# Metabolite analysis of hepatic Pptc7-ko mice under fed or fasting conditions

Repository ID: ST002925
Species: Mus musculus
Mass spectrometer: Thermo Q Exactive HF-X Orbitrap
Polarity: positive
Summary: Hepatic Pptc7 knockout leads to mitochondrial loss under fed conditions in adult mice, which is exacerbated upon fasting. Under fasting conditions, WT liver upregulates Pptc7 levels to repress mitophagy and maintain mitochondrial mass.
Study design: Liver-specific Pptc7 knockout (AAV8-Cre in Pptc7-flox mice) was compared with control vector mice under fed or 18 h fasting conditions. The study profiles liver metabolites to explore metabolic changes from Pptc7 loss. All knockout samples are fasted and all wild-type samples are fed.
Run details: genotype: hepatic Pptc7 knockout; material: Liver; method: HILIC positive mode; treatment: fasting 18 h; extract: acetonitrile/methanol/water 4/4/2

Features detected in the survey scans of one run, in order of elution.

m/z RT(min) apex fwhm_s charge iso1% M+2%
180.1745 0.90 3.7e5 4 - - -
499.1918 0.90 3.5e5 3 - - -
365.1570 0.91 7.4e5 4 - - -
243.1202 0.91 6.9e5 3 - - -
238.1648 0.91 5.7e5 3 - - -
439.1704 0.91 3.9e5 6 - - -
375.0761 0.91 3.5e5 2 - - -
183.1128 0.91 3.4e5 7 - - -
314.1765 0.91 2.8e5 3 - - -
300.2015 0.92 3.2e6 4 1 14 10
283.1750 0.92 2.5e6 4 1 11 -
305.1569 0.92 2.4e6 4 1 14 -
125.0709 0.92 7.2e5 14 - - -
97.0401 0.92 6.5e5 4 - - -
102.0554 0.93 2.1e6 7 - - -
143.0815 0.93 5.0e5 11 - - -
858.5248 0.93 4.3e5 17 - - -
89.0715 0.93 3.3e5 3 - - -
84.0449 0.93 2.5e5 5 - - -
808.4816 0.94 3.9e5 8 - - -
192.9443 0.94 3.9e5 5 - - -
441.3324 0.94 2.7e5 4 - - -
205.9437 0.95 2.6e5 61 - - -
223.0896 0.95 2.5e5 2 - - -
107.9672 0.96 1.7e6 12 - - -
344.2277 0.96 1.4e6 5 1 17 -
210.0794 0.96 7.4e5 3 - - -
197.9812 0.96 3.2e5 5 - - -
196.7130 0.96 3.2e5 4 - - -
166.0776 0.96 3.0e5 6 - - -
649.5186 0.96 2.6e5 20 - - -
165.0701 0.96 2.6e5 5 - - -
321.1306 0.97 2.9e6 4 1 20 -
521.2473 0.97 5.1e5 4 - - -
349.1834 0.97 4.8e5 5 - - -
197.1197 0.97 4.2e5 6 - - -
327.2011 0.97 3.7e5 5 - - -
299.1488 0.97 3.2e5 3 - - -
118.0653 0.97 2.7e5 7 - - -
337.1047 0.98 5.4e5 4 - - -
222.1277 0.99 1.6e6 6 1 17 -
198.8121 0.99 1.3e6 6 2 30 -
728.3947 0.99 1.2e6 6 1 41 -
197.4472 0.99 1.2e6 6 - - -
239.1542 0.99 3.3e5 5 - - -
859.5290 0.99 3.1e5 5 - - -
893.4625 0.99 3.1e5 5 - - -
414.3368 0.99 2.9e5 4 - - -
182.1044 1.00 1.6e6 6 - - -
684.4178 1.00 3.2e5 6 - - -
790.4518 1.01 1.9e6 7 1 45 13
139.9147 1.01 1.5e6 101 - - -
98.0717 1.01 6.5e5 2 - - -
81.0453 1.01 4.6e5 18 - - -
599.5034 1.01 4.1e5 13 - - -
218.9432 1.01 4.1e5 8 - - -
270.3154 1.01 3.6e5 10 - - -
750.5422 1.01 2.6e5 24 - - -
79.9903 1.02 1.6e6 81 - - -
388.2538 1.02 6.7e5 7 - - -
208.1696 1.02 2.9e5 12 - - -
458.2899 1.03 3.3e5 9 - - -
266.1725 1.03 2.7e6 8 1 15 -
212.1644 1.03 6.7e5 11 - - -
166.0975 1.03 2.6e5 23 - - -
203.1388 1.04 1.1e6 8 - - -
217.1548 1.04 4.4e5 8 - - -
252.1569 1.04 2.5e5 10 - - -
134.0812 1.06 2.4e6 9 1 8 -
198.1849 1.06 5.8e5 17 - - -
116.0709 1.06 5.5e5 10 - - -
136.0393 1.07 5.3e5 6 - - -
98.0717 1.08 8.6e5 2 - - -
383.1442 1.08 8.1e5 8 - - -
113.0713 1.08 6.5e5 3 - - -
245.0590 1.08 2.7e5 11 - - -
177.0658 1.09 1.8e6 7 1 14 -
960.5429 1.09 1.1e6 5 1 63 21
154.0498 1.09 1.1e6 6 - - -
712.3007 1.09 8.6e5 5 1 36 -
416.2277 1.09 3.3e5 9 - - -
520.2704 1.09 3.2e5 8 - - -
815.5069 1.09 3.0e5 4 1 70 -
138.1277 1.10 1.2e6 69 - - -
432.2803 1.10 5.0e5 7 - - -
603.5347 1.10 4.1e5 5 1 51 -
414.1744 1.10 2.9e5 11 - - -
385.1409 1.10 2.6e5 9 - - -
332.2181 1.10 2.6e5 6 - - -
577.5193 1.11 9.9e5 7 1 37 -
549.1841 1.11 6.6e5 9 - - -
575.5037 1.11 5.1e5 8 1 34 -
771.5140 1.11 3.2e5 8 1 56 -
168.0655 1.12 1.0e6 13 - - -
100.0761 1.13 4.8e5 19 - - -
256.0749 1.15 5.2e5 8 - - -
112.0509 1.15 5.3e5 12 - - -
150.0550 1.15 4.8e5 11 - - -
223.1053 1.15 3.5e5 7 - - -
203.0889 1.16 2.6e6 9 1 9 -
